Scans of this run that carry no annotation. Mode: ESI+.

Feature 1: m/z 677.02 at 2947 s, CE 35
391.02 [0.088], 480.35 [0.088], 516.82 [0.121], 604.36 [0.125], 635.91 [0.250], 641.98 [0.198], 659.97 [1.000]

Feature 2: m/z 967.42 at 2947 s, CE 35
552.39 [0.935], 864.69 [1.000], 924.99 [0.936]

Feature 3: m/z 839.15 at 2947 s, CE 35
384.55 [0.196], 423.09 [0.198], 611.99 [0.563], 820.12 [1.000]

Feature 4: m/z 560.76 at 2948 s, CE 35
483.80 [0.487], 524.03 [1.000], 527.87 [0.381]

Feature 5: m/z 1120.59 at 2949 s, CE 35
552.68 [0.373], 864.41 [0.640], 990.21 [1.000], 1094.48 [0.337]

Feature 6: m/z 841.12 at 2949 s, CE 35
525.09 [1.000], 721.66 [0.405]

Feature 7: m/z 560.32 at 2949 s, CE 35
344.59 [0.361], 441.01 [0.353], 451.25 [1.000], 510.94 [0.899], 515.65 [0.192], 524.04 [0.333]

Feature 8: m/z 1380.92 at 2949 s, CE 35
480.54 [1.000], 733.68 [0.509], 1240.55 [0.869], 1307.91 [0.740]

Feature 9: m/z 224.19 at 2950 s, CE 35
175.18 [0.016], 178.16 [0.031], 179.80 [0.015], 182.95 [1.000], 192.38 [0.017], 200.84 [0.012], 205.90 [0.069], 207.17 [0.697], 223.84 [0.019]

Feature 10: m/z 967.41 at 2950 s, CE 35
522.96 [1.000]

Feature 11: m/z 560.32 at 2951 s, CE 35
221.19 [0.846], 409.99 [1.000], 464.27 [0.220], 514.18 [0.386], 541.49 [0.355], 557.18 [0.515]

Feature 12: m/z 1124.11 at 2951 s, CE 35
655.98 [1.000]

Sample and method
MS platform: LTQ-FT (Thermo Fisher Scientific)
This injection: blank or medium control
Study: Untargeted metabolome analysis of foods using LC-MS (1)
